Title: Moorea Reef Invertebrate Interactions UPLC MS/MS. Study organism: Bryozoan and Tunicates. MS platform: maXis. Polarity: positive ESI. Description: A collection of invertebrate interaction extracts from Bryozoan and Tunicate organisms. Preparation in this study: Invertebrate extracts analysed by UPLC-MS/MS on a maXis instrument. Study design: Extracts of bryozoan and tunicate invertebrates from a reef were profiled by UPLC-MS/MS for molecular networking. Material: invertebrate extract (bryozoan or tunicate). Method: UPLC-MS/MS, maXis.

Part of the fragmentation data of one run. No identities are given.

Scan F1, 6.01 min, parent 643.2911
1) 120.0809 : 0.228
2) 128.1409 : 0.193
3) 155.0112 : 0.224
4) 168.0936 : 0.244
5) 185.1214 : 0.193
6) 195.0001 : 0.197
7) 203.0497 : 0.327
8) 203.1725 : 0.181
9) 265.0073 : 0.323
10) 283.0195 : 1.000
11) 316.0987 : 0.185
12) 322.0781 : 0.205
13) 357.0528 : 0.236
14) 361.2675 : 0.531
15) 379.2505 : 0.224
16) 385.2699 : 0.457
17) 386.2724 : 0.185
18) 401.2632 : 0.445
19) 425.1720 : 0.185
20) 437.2068 : 0.216
21) 463.2213 : 0.807
22) 464.2258 : 0.539
23) 468.2051 : 0.220
24) 481.2273 : 0.378
25) 497.2001 : 0.287
26) 515.2247 : 0.209
27) 583.0547 : 0.205
28) 625.2700 : 0.303

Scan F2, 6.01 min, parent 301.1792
1) 76.8853 : 0.455
2) 95.0831 : 0.556
3) 96.0884 : 0.515
4) 105.0682 : 0.505
5) 112.9885 : 0.788
6) 118.9208 : 0.455
7) 125.0015 : 0.485
8) 132.0541 : 0.444
9) 136.9323 : 1.000
10) 145.0953 : 0.414
11) 154.9357 : 0.879
12) 179.0374 : 0.495
13) 181.1031 : 0.495
14) 184.0717 : 0.414
15) 199.9612 : 0.525
16) 200.0146 : 0.556
17) 205.0529 : 0.505
18) 209.0453 : 0.424
19) 212.9123 : 0.505
20) 216.9756 : 0.414
21) 229.0093 : 0.465
22) 230.9349 : 0.586
23) 240.2656 : 0.505
24) 267.2996 : 0.515
25) 268.1718 : 0.424
26) 269.9270 : 0.434
27) 272.0487 : 0.465
28) 279.0947 : 0.475

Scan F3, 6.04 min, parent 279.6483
1) 98.8551 : 0.383
2) 100.9924 : 0.339
3) 104.1041 : 0.330
4) 104.1244 : 0.426
5) 109.1021 : 0.452
6) 119.0544 : 0.374
7) 149.0230 : 1.000
8) 153.0537 : 0.339
9) 165.0261 : 0.348
10) 165.0619 : 0.391
11) 168.1039 : 0.417
12) 184.0748 : 0.739
13) 185.0720 : 0.426
14) 192.9539 : 0.426
15) 198.9751 : 0.383
16) 203.1264 : 0.365
17) 222.0943 : 0.461
18) 224.1217 : 0.469
19) 228.9761 : 0.426
20) 236.9510 : 0.409
21) 239.9391 : 0.426
22) 240.0963 : 0.400
23) 241.1020 : 0.452
24) 246.9900 : 0.409
25) 254.0478 : 0.330
26) 259.9913 : 0.443
27) 266.1432 : 0.400
28) 277.1572 : 0.383

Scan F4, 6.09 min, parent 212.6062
1) 106.9585 : 0.373
2) 115.9670 : 0.309
3) 116.0035 : 0.500
4) 119.0870 : 0.482
5) 122.9686 : 0.309
6) 124.0029 : 0.391
7) 125.9909 : 0.482
8) 133.9851 : 0.373
9) 135.1138 : 0.382
10) 140.9578 : 0.373
11) 142.0603 : 0.473
12) 142.9840 : 0.382
13) 143.0834 : 0.436
14) 143.9775 : 0.418
15) 161.0939 : 0.882
16) 161.1206 : 0.473
17) 162.0844 : 0.563
18) 163.9600 : 0.300
19) 171.0853 : 0.136
20) 178.9177 : 0.364
21) 179.0162 : 0.354
22) 179.9968 : 0.400
23) 180.0914 : 1.000
24) 193.0802 : 0.255
25) 204.9363 : 0.446

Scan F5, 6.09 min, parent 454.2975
1) 51.9227 : 0.212
2) 110.0578 : 0.192
3) 142.0603 : 0.161
4) 188.0584 : 0.188
5) 195.1502 : 0.180
6) 199.1970 : 0.227
7) 207.9741 : 0.196
8) 212.2351 : 0.161
9) 221.0464 : 0.188
10) 260.0717 : 0.165
11) 263.1504 : 0.216
12) 270.7349 : 0.184
13) 274.9038 : 0.173
14) 280.2621 : 0.180
15) 281.2953 : 0.212
16) 282.2824 : 0.255
17) 288.8679 : 0.169
18) 295.1419 : 0.208
19) 309.2008 : 0.216
20) 313.2700 : 1.000
21) 314.2724 : 0.333
22) 328.8672 : 0.169
23) 347.9314 : 0.169
24) 353.0775 : 0.184
25) 356.3515 : 0.165
26) 382.8537 : 0.204
27) 421.3095 : 0.173
28) 431.1893 : 0.196

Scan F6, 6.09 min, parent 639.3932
1) 120.9653 : 0.419
2) 173.0289 : 0.467
3) 205.0787 : 0.400
4) 234.9072 : 0.390
5) 276.9820 : 0.448
6) 301.1278 : 0.390
7) 305.1448 : 0.495
8) 309.1499 : 0.409
9) 330.3368 : 0.514
10) 331.1870 : 1.000
11) 373.2323 : 0.486
12) 396.3504 : 0.381
13) 399.2542 : 0.390
14) 426.1119 : 0.409
15) 426.9910 : 0.390
16) 436.0018 : 0.562
17) 445.2284 : 0.390
18) 457.2058 : 0.400
19) 465.2019 : 0.390
20) 479.1788 : 0.409
21) 492.1794 : 0.457
22) 499.2337 : 0.400
23) 521.7921 : 0.514
24) 522.2737 : 0.533
25) 542.0066 : 0.381
26) 544.2083 : 0.505
27) 546.7866 : 0.476
28) 636.4134 : 0.476

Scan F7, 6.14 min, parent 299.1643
1) 75.9986 : 0.480
2) 86.9378 : 0.400
3) 104.1084 : 1.000
4) 112.9859 : 0.410
5) 131.0847 : 0.440
6) 136.9270 : 0.350
7) 140.9108 : 0.440
8) 158.1824 : 0.520
9) 158.9261 : 0.490
10) 165.9015 : 0.350
11) 178.9339 : 0.440
12) 181.0526 : 0.390
13) 181.1008 : 0.390
14) 183.1165 : 0.380
15) 184.0733 : 0.430
16) 192.9588 : 0.370
17) 200.9894 : 0.520
18) 206.9202 : 0.510
19) 214.9898 : 0.460
20) 221.0023 : 0.430
21) 228.9344 : 0.570
22) 237.9351 : 0.440
23) 240.2678 : 0.410
24) 248.9354 : 0.390
25) 248.9574 : 0.550
26) 271.9573 : 0.520
27) 278.2781 : 0.400
28) 282.3106 : 0.360

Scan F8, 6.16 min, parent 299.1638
1) 102.0889 : 0.315
2) 118.0779 : 0.362
3) 120.0179 : 0.292
4) 120.0790 : 0.300
5) 124.9995 : 0.369
6) 128.0623 : 0.323
7) 136.9299 : 1.000
8) 146.9812 : 0.300
9) 147.1162 : 0.362
10) 153.0098 : 0.438
11) 154.8927 : 0.331
12) 154.9472 : 0.323
13) 162.9456 : 0.431
14) 172.9899 : 0.354
15) 183.0250 : 0.331
16) 183.1165 : 0.385
17) 192.8760 : 0.300
18) 193.9658 : 0.446
19) 194.9699 : 0.346
20) 196.9718 : 0.338
21) 210.1514 : 0.408
22) 215.0000 : 0.308
23) 219.9539 : 0.392
24) 230.9915 : 0.346
25) 237.0983 : 0.308
26) 254.2798 : 0.331
27) 268.0290 : 0.415
28) 288.8784 : 0.338

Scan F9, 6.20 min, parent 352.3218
1) 105.0682 : 0.353
2) 107.0509 : 0.306
3) 109.0958 : 0.276
4) 135.1160 : 0.265
5) 136.9346 : 0.241
6) 154.9419 : 0.259
7) 157.0958 : 0.288
8) 161.0063 : 0.265
9) 163.0367 : 0.271
10) 167.0174 : 0.247
11) 172.9529 : 0.365
12) 186.9906 : 0.247
13) 194.9056 : 0.253
14) 236.9140 : 0.241
15) 240.1240 : 0.282
16) 240.9229 : 0.247
17) 248.9362 : 0.265
18) 250.2515 : 0.276
19) 255.2380 : 0.265
20) 271.0882 : 0.306
21) 291.9045 : 0.276
22) 294.3222 : 0.241
23) 296.0581 : 0.271
24) 312.3154 : 0.247
25) 322.2065 : 0.259
26) 338.3394 : 1.000
27) 342.3478 : 0.318
28) 350.0862 : 0.300

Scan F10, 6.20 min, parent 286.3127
1) 104.1061 : 0.230
2) 109.1021 : 0.261
3) 112.9922 : 0.242
4) 118.9179 : 0.292
5) 121.0090 : 0.273
6) 125.9885 : 0.280
7) 136.9269 : 0.546
8) 137.9279 : 0.248
9) 145.0629 : 0.261
10) 147.1159 : 0.286
11) 154.9396 : 1.000
12) 157.0708 : 0.298
13) 160.1116 : 0.379
14) 162.9529 : 0.329
15) 170.9135 : 0.298
16) 171.0747 : 0.298
17) 174.9439 : 0.217
18) 175.1281 : 0.261
19) 180.9586 : 0.230
20) 192.0974 : 0.230
21) 196.9327 : 0.236
22) 210.9764 : 0.236
23) 228.9751 : 0.273
24) 234.9496 : 0.428
25) 254.9870 : 0.329
26) 255.9884 : 0.273
27) 268.2937 : 0.404
28) 286.3089 : 0.727

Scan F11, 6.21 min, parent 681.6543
1) 119.0847 : 0.084
2) 167.8306 : 0.058
3) 184.0719 : 0.122
4) 198.1147 : 0.059
5) 249.1766 : 0.079
6) 276.8460 : 0.056
7) 305.0125 : 0.058
8) 329.0544 : 0.052
9) 331.2119 : 0.055
10) 339.2892 : 0.059
11) 343.6703 : 0.055
12) 351.2706 : 0.048
13) 352.3161 : 1.000
14) 353.3225 : 0.300
15) 354.3231 : 0.053
16) 378.3423 : 0.065
17) 381.1196 : 0.058
18) 396.3387 : 0.110
19) 397.3525 : 0.048
20) 440.0225 : 0.062
21) 467.2758 : 0.052
22) 498.8644 : 0.058
23) 514.3447 : 0.048
24) 526.2581 : 0.060
25) 550.3264 : 0.063
26) 621.1813 : 0.052
27) 625.4319 : 0.062
28) 661.2621 : 0.072

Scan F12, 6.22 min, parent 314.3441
1) 91.0560 : 0.182
2) 104.1042 : 0.190
3) 118.9168 : 0.150
4) 136.9325 : 0.296
5) 140.9197 : 0.168
6) 154.9395 : 0.142
7) 156.1700 : 0.153
8) 157.8473 : 0.226
9) 158.9236 : 0.142
10) 174.1836 : 0.679
11) 175.2047 : 0.168
12) 192.9863 : 0.190
13) 202.1753 : 0.168
14) 202.2188 : 0.325
15) 212.9980 : 0.153
16) 225.0955 : 0.245
17) 234.8951 : 0.201
18) 240.2649 : 0.715
19) 242.9187 : 0.204
20) 253.1043 : 0.215
21) 258.2786 : 1.000
22) 258.8993 : 0.237
23) 259.2841 : 0.237
24) 259.8923 : 0.157
25) 271.9080 : 0.153
26) 294.9128 : 0.146
27) 312.3244 : 0.226
28) 314.3417 : 0.485
